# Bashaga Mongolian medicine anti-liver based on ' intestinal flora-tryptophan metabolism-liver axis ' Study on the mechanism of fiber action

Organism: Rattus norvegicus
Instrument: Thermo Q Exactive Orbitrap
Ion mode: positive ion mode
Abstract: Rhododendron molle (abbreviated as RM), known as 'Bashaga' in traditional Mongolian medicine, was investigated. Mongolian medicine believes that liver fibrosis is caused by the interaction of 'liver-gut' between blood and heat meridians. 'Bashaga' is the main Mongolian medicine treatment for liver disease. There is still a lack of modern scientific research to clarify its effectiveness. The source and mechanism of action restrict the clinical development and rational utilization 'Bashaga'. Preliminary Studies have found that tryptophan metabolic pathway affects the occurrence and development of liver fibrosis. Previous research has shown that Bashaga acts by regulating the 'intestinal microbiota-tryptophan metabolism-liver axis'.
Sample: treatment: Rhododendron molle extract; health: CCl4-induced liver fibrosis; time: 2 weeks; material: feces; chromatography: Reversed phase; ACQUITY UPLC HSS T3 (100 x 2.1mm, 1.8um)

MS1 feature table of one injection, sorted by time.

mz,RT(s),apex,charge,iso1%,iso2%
465.369,215,4.0e5,-,-,-
177.091,215,3.8e5,-,-,-
417.156,215,3.5e5,-,-,-
321.181,215,3.3e5,-,-,-
165.128,215,3.3e5,-,-,-
241.143,215,2.9e5,-,-,-
211.133,217,2.1e6,-,-,-
133.101,217,1.3e6,-,-,-
472.317,217,1.3e6,2,48,-
340.594,217,1.3e6,-,-,-
611.344,217,1.3e6,-,-,-
477.369,217,1.1e6,-,-,-
179.107,217,1.1e6,-,-,-
470.265,217,7.4e5,-,-,-
225.112,217,7.3e5,-,-,-
520.448,217,6.8e5,-,-,-
324.089,217,5.9e5,-,-,-
165.091,217,5.5e5,-,-,-
266.139,217,5.3e5,-,-,-
161.096,217,4.9e5,-,-,-
137.096,217,4.4e5,-,-,-
163.148,217,4.3e5,-,-,-
155.070,217,4.0e5,-,-,-
265.191,217,3.7e5,-,-,-
123.081,217,3.6e5,-,-,-
283.155,217,3.5e5,-,-,-
197.118,217,3.0e5,-,-,-
191.143,217,2.5e5,-,-,-
394.280,219,1.4e6,-,-,-
450.297,219,1.3e6,-,-,-
249.076,219,1.0e6,-,-,-
275.055,219,9.7e5,-,-,-
269.175,219,9.6e5,-,-,-
331.154,219,9.4e5,-,-,-
237.149,219,9.0e5,-,-,-
131.086,219,8.1e5,-,-,-
249.112,219,7.9e5,-,-,-
429.118,219,6.8e5,-,-,-
673.286,219,6.8e5,-,-,-
209.154,219,6.7e5,-,-,-
293.186,219,6.4e5,-,-,-
265.144,219,5.5e5,-,-,-
330.264,219,5.5e5,-,-,-
535.374,219,5.2e5,-,-,-
180.074,219,5.0e5,-,-,-
227.164,219,4.9e5,-,-,-
532.269,219,4.4e5,-,-,-
347.186,219,3.8e5,-,-,-
191.070,219,3.8e5,-,-,-
151.036,219,2.9e5,-,-,-
306.137,219,2.9e5,-,-,-
205.159,221,2.4e6,-,-,-
145.101,221,2.0e6,-,-,-
119.086,221,2.0e6,-,-,-
187.148,221,1.7e6,-,-,-
231.138,221,1.4e6,-,-,-
303.171,221,1.4e6,-,-,-
115.076,221,9.3e5,-,-,-
158.191,221,9.2e5,-,-,-
223.169,221,8.6e5,-,-,-
625.359,221,7.9e5,-,-,-
346.259,221,7.9e5,-,-,-
251.164,221,7.2e5,-,-,-
175.148,221,7.1e5,-,-,-
446.297,221,6.6e5,-,-,-
219.138,221,6.3e5,-,-,-
255.159,221,6.3e5,-,-,-
149.096,221,6.0e5,-,-,-
390.285,221,4.8e5,-,-,-
309.181,221,4.6e5,-,-,-
166.991,221,4.3e5,-,-,-
223.133,221,4.2e5,-,-,-
107.086,221,4.1e5,-,-,-
223.097,221,4.0e5,-,-,-
461.289,221,3.7e5,-,-,-
105.070,221,3.5e5,-,-,-
117.070,221,3.5e5,-,-,-
345.134,221,2.5e5,-,-,-
175.076,223,1.8e6,-,-,-
205.086,223,1.7e6,-,-,-
341.102,223,1.3e6,-,-,-
191.082,223,1.2e6,-,-,-
109.023,223,1.0e6,-,-,-
363.217,223,1.0e6,-,-,-
562.458,223,1.0e6,-,-,-
361.165,223,9.8e5,-,-,-
365.196,223,9.2e5,-,-,-
409.273,223,5.5e5,-,-,-
133.065,223,5.4e5,-,-,-
435.286,223,5.3e5,-,-,-
271.096,223,4.8e5,-,-,-
371.113,223,4.1e5,-,-,-
205.123,223,4.0e5,-,-,-
424.306,223,3.9e5,-,-,-
295.153,223,3.5e5,-,-,-
261.149,223,3.3e5,-,-,-
459.274,223,3.0e5,-,-,-
129.070,223,2.7e5,-,-,-
155.107,223,2.5e5,-,-,-
591.318,225,2.1e6,1,44,-
167.070,225,1.9e6,-,-,-
291.196,225,1.9e6,1,18,-
331.118,225,1.0e6,-,-,-
521.395,225,9.3e5,-,-,-
385.221,225,8.7e5,-,-,-
253.144,225,8.5e5,-,-,-
313.237,225,7.4e5,-,-,-
383.205,225,7.3e5,-,-,-
389.160,225,6.7e5,-,-,-
289.180,225,6.6e5,-,-,-
327.217,225,6.5e5,-,-,-
331.248,225,6.5e5,-,-,-
443.279,225,6.5e5,-,-,-
335.186,225,6.2e5,-,-,-
317.211,225,6.2e5,-,-,-
465.321,225,6.1e5,-,-,-
325.201,225,6.0e5,-,-,-
135.081,225,5.9e5,-,-,-
235.133,225,5.7e5,-,-,-
367.248,225,5.5e5,-,-,-
347.113,225,5.0e5,-,-,-
315.196,225,4.8e5,-,-,-
349.259,225,4.8e5,-,-,-
425.268,225,4.6e5,-,-,-
379.175,225,4.5e5,-,-,-
153.091,225,4.4e5,-,-,-
121.065,225,4.3e5,-,-,-
407.205,225,4.0e5,-,-,-
273.221,225,4.0e5,-,-,-
271.154,225,4.0e5,-,-,-
161.060,225,3.8e5,-,-,-
345.206,225,3.6e5,-,-,-
467.337,225,3.5e5,-,-,-
371.149,225,3.4e5,-,-,-
355.248,225,3.4e5,-,-,-
479.301,225,3.1e5,-,-,-
217.123,225,2.8e5,-,-,-
348.144,227,2.5e6,-,-,-
439.318,227,2.5e6,-,-,-
309.206,227,2.3e6,1,20,-
208.097,227,2.0e6,-,-,-
385.037,227,1.9e6,-,-,-
177.055,227,1.7e6,-,-,-
426.063,227,1.7e6,-,-,-
398.310,227,1.6e6,-,-,-
205.549,227,1.3e6,-,-,-
168.102,227,9.6e5,-,-,-
351.217,227,8.7e5,-,-,-
273.167,227,8.2e5,-,-,-
123.044,227,8.1e5,-,-,-
195.065,227,7.7e5,-,-,-
323.197,227,7.7e5,-,-,-
337.237,227,7.5e5,-,-,-
239.164,227,7.0e5,-,-,-
371.241,227,6.7e5,-,-,-
279.159,227,6.4e5,-,-,-
182.081,227,6.4e5,-,-,-
136.076,227,6.2e5,-,-,-
427.231,227,5.8e5,-,-,-
425.215,227,5.4e5,-,-,-
385.126,227,5.3e5,-,-,-
281.175,227,4.9e5,-,-,-
297.169,227,4.3e5,-,-,-
530.314,227,4.3e5,-,-,-
233.117,227,3.6e5,-,-,-
153.055,227,3.5e5,-,-,-
339.180,227,3.0e5,-,-,-
195.102,227,3.0e5,-,-,-
179.070,230,2.1e6,-,-,-
134.060,230,1.9e6,-,-,-
422.275,230,1.7e6,-,-,-
137.060,230,1.3e6,-,-,-
391.139,230,1.3e6,-,-,-
197.081,230,7.8e5,-,-,-
413.251,230,6.2e5,-,-,-
251.128,230,6.2e5,-,-,-
151.076,230,6.0e5,-,-,-
436.269,230,5.6e5,-,-,-
329.232,230,3.9e5,-,-,-
393.275,232,2.5e6,-,-,-
243.088,232,1.9e6,-,-,-
233.154,232,1.8e6,-,-,-
369.226,232,1.4e6,-,-,-
476.300,232,7.5e5,-,-,-
413.121,232,7.1e5,-,-,-
222.113,232,5.3e5,-,-,-
347.243,232,4.6e5,-,-,-
464.310,232,3.9e5,-,-,-
227.092,232,3.3e5,-,-,-
375.144,232,2.9e5,-,-,-
401.305,232,2.7e5,-,-,-
299.092,234,1.6e6,-,-,-
237.185,234,8.8e5,-,-,-
265.180,234,5.6e5,-,-,-
125.096,234,3.9e5,-,-,-
341.195,234,3.6e5,-,-,-
283.190,234,3.4e5,-,-,-
321.181,236,2.3e6,-,-,-
441.202,236,1.7e6,-,-,-
421.149,236,1.3e6,-,-,-
443.131,236,1.1e6,-,-,-
905.394,236,1.1e6,1,56,-
461.300,236,1.0e6,-,-,-
494.311,236,1.0e6,-,-,-
422.229,236,9.9e5,-,-,-
197.117,236,7.0e5,-,-,-
473.142,236,5.2e5,-,-,-
451.160,236,5.2e5,-,-,-
229.144,236,5.1e5,-,-,-
466.327,236,4.5e5,-,-,-
323.185,236,4.1e5,-,-,-
884.414,236,4.0e5,-,-,-
294.215,236,3.6e5,-,-,-
421.307,238,1.8e6,1,30,-
411.288,238,1.7e6,1,32,-
367.210,238,1.5e6,-,-,-
517.329,238,1.4e6,1,39,-
467.276,238,1.1e6,-,-,-
193.086,238,9.6e5,-,-,-
419.291,238,9.3e5,-,-,-
653.307,238,9.1e5,-,-,-
421.258,238,8.5e5,-,-,-
430.304,238,8.1e5,-,-,-
321.242,238,7.3e5,-,-,-
211.097,238,7.3e5,-,-,-
243.120,238,7.2e5,-,-,-
319.227,238,6.5e5,-,-,-
225.076,238,6.4e5,-,-,-
239.055,238,6.3e5,-,-,-
359.269,238,6.1e5,-,-,-
209.081,238,5.8e5,-,-,-
393.226,238,4.5e5,-,-,-
675.288,238,4.5e5,-,-,-
409.220,238,4.4e5,-,-,-
297.222,238,3.8e5,-,-,-
901.367,238,3.8e5,-,-,-
103.508,238,3.5e5,-,-,-
131.534,238,3.3e5,-,-,-
567.386,238,3.2e5,-,-,-
417.300,238,3.1e5,-,-,-
403.139,238,3.0e5,-,-,-
339.231,238,2.9e5,-,-,-
562.458,240,2.5e6,-,-,-
449.374,240,2.3e6,-,-,-
602.223,240,2.0e6,1,41,-
639.291,240,1.7e6,1,34,-
887.443,240,1.6e6,-,-,-
327.159,240,1.6e6,-,-,-
567.186,240,1.5e6,-,-,-
444.226,240,1.4e6,-,-,-
403.353,240,1.3e6,-,-,-
427.284,240,1.1e6,-,-,-
661.273,240,1.1e6,-,-,-
505.315,240,1.0e6,1,32,-
408.283,240,1.0e6,-,-,-
657.289,240,8.9e5,-,-,-
480.318,240,8.6e5,-,-,-
585.197,240,8.6e5,-,-,-
463.305,240,8.5e5,-,-,-
607.312,240,7.9e5,-,-,-
453.335,240,7.8e5,-,-,-
207.102,240,7.6e5,-,-,-
163.075,240,7.5e5,-,-,-
207.065,240,7.4e5,-,-,-
563.355,240,7.1e5,-,-,-
565.371,240,7.1e5,-,-,-
477.321,240,6.8e5,-,-,-
607.179,240,6.7e5,-,-,-
397.256,240,5.5e5,-,-,-
305.248,240,5.0e5,-,-,-
430.225,240,4.7e5,-,-,-
323.258,240,4.7e5,-,-,-
189.091,240,4.6e5,-,-,-
221.117,240,4.5e5,-,-,-
252.123,240,4.4e5,-,-,-
391.210,240,4.4e5,-,-,-
579.350,240,4.3e5,-,-,-
435.197,240,4.0e5,-,-,-
233.081,240,3.8e5,-,-,-
357.134,240,3.7e5,-,-,-
261.185,240,3.6e5,-,-,-
433.220,240,3.6e5,-,-,-
359.222,240,3.6e5,-,-,-
387.144,240,3.5e5,-,-,-
577.334,240,3.1e5,-,-,-
419.170,240,3.1e5,-,-,-
367.227,240,3.1e5,-,-,-
191.143,240,3.0e5,-,-,-
171.035,240,2.8e5,-,-,-
635.307,242,2.3e6,1,34,-
432.242,242,1.9e6,1,28,-
318.300,242,1.5e6,-,-,-
335.222,242,1.1e6,-,-,-
411.236,242,1.0e6,1,35,-
373.129,242,9.3e5,-,-,-
345.134,242,6.0e5,-,-,-
275.164,242,4.9e5,-,-,-
451.283,242,3.6e5,-,-,-
147.081,242,3.3e5,-,-,-
391.248,242,3.1e5,-,-,-
321.170,242,3.0e5,-,-,-
383.294,242,2.6e5,-,-,-
353.232,245,9.5e5,-,-,-
423.274,245,8.9e5,-,-,-
406.267,245,7.7e5,-,-,-
339.253,245,6.8e5,-,-,-
419.348,245,5.8e5,-,-,-
427.205,245,4.9e5,-,-,-
357.243,245,4.0e5,-,-,-
399.273,245,3.6e5,-,-,-
435.236,245,3.0e5,-,-,-
259.169,245,2.8e5,-,-,-
343.227,245,2.8e5,-,-,-
271.649,247,1.9e6,2,37,-
369.242,247,1.5e6,1,29,-
442.210,247,1.3e6,2,66,-
299.237,247,1.1e6,-,-,-
475.342,247,1.0e6,-,-,-
351.232,247,8.9e5,-,-,-
449.327,247,8.7e5,-,-,-
253.195,247,5.8e5,-,-,-
473.290,247,5.7e5,-,-,-
263.164,247,5.6e5,-,-,-
130.065,247,5.5e5,-,-,-
146.060,247,5.2e5,-,-,-
375.253,247,5.1e5,-,-,-
309.221,247,4.6e5,-,-,-
514.320,247,4.6e5,-,-,-
303.195,247,4.0e5,-,-,-
114.074,247,3.1e5,-,-,-
377.232,247,3.0e5,-,-,-
609.328,249,2.2e6,1,43,-
365.232,249,1.7e6,-,-,-
447.311,249,1.6e6,1,33,-
331.227,249,1.3e6,-,-,-
359.258,249,1.2e6,-,-,-
483.311,249,1.1e6,-,-,-
341.248,249,1.1e6,1,24,-
349.201,249,9.7e5,-,-,-
440.194,249,7.8e5,-,-,-
423.289,249,7.5e5,-,-,-
271.206,249,7.2e5,-,-,-
285.185,249,5.8e5,-,-,-
139.112,249,5.7e5,-,-,-
500.358,249,5.4e5,-,-,-
281.226,249,4.8e5,-,-,-
331.190,249,4.8e5,-,-,-
401.232,249,4.2e5,-,-,-
235.097,249,4.2e5,-,-,-
491.300,249,3.7e5,-,-,-
375.217,249,3.4e5,-,-,-
454.303,249,3.3e5,-,-,-
326.196,249,2.8e5,-,-,-
404.252,251,5.7e5,-,-,-
247.133,251,4.3e5,-,-,-
167.107,251,4.0e5,-,-,-
184.986,251,2.5e5,-,-,-
200.222,253,1.9e6,-,-,-
373.305,253,9.6e5,-,-,-
111.522,253,5.4e5,-,-,-
128.143,253,5.2e5,-,-,-
442.316,255,2.3e6,-,-,-
347.222,255,1.7e6,-,-,-
305.186,255,1.6e6,-,-,-
445.295,255,1.5e6,-,-,-
437.440,255,1.5e6,-,-,-
335.237,255,7.4e5,-,-,-
617.248,255,6.0e5,-,-,-
317.247,255,3.2e5,-,-,-
450.330,255,2.7e5,-,-,-
427.267,258,2.0e6,-,-,-
403.248,258,1.7e6,-,-,-
613.359,258,1.3e6,1,43,-
456.319,258,1.1e6,-,-,-
273.149,258,9.5e5,-,-,-
385.237,258,8.8e5,-,-,-
461.289,258,6.1e5,-,-,-
428.288,258,5.3e5,-,-,-
384.238,258,4.8e5,-,-,-
269.190,258,4.3e5,-,-,-
417.225,258,4.1e5,-,-,-
257.190,258,3.5e5,-,-,-
418.339,258,3.3e5,-,-,-
421.274,258,3.2e5,-,-,-
223.988,258,3.2e5,-,-,-
166.991,258,3.1e5,-,-,-
433.295,258,3.0e5,-,-,-
183.081,258,2.6e5,-,-,-
179.143,258,1.9e5,-,-,-
269.117,260,2.3e6,-,-,-
275.201,260,1.7e6,-,-,-
357.311,260,1.2e6,-,-,-
417.263,260,9.5e5,-,-,-
401.161,260,7.2e5,-,-,-
401.268,260,6.9e5,-,-,-
399.253,260,6.5e5,-,-,-
329.232,260,5.2e5,-,-,-
184.003,260,5.2e5,-,-,-
253.143,260,4.9e5,-,-,-
381.226,260,3.5e5,-,-,-
